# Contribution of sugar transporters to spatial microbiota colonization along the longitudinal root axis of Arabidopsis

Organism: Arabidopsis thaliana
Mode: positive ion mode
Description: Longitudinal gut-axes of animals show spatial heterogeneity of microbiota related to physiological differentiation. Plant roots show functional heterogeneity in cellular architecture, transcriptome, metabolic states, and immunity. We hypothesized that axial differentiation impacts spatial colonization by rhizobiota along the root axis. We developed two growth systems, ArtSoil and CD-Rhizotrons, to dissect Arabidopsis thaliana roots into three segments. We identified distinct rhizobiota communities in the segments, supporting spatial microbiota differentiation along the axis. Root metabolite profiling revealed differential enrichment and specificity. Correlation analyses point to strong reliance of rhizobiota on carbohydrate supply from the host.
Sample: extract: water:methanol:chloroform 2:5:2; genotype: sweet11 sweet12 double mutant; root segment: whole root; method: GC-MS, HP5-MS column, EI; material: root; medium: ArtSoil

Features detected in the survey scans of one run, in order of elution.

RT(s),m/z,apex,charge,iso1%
1435,283.1,8.9e3,1,32
1435,233.2,8.5e3,-,-
1435,200.1,8.3e3,-,-
1435,234.2,8.3e3,-,-
1435,204.1,7.5e3,-,-
1435,156.0,7.4e3,-,-
1435,139.1,7.4e3,-,-
1435,92.0,7.4e3,-,-
1435,116.0,6.6e3,-,-
1435,183.1,6.3e3,-,-
1435,195.1,6.2e3,-,-
1435,128.1,5.9e3,-,-
1435,101.0,5.8e3,-,-
1435,141.1,5.7e3,-,-
1435,182.1,5.5e3,-,-
1435,353.3,5.2e3,-,-
1435,178.1,5.1e3,-,-
1435,202.1,4.5e3,-,-
1435,243.1,4.5e3,-,-
1435,343.2,4.2e3,-,-
1435,345.2,4.2e3,-,-
1435,168.1,3.9e3,-,-
1435,84.1,3.3e3,-,-
1435,194.1,2.9e3,-,-
1435,152.1,2.8e3,-,-
1435,180.0,2.5e3,-,-
1435,146.1,2.3e4,-,-
1435,175.1,2.3e4,1,21
1435,215.2,2.2e4,-,-
1435,117.1,2.0e4,-,-
1435,157.1,2.0e4,-,-
1435,67.1,1.9e4,-,-
1435,303.3,1.8e4,1,25
1435,189.1,1.8e4,1,22
1435,329.3,1.8e4,1,30
1435,355.3,1.7e4,-,-
1435,201.1,1.7e4,-,-
1435,199.1,1.7e4,-,-
1435,137.1,1.6e4,1,19
1435,134.1,1.6e4,-,-
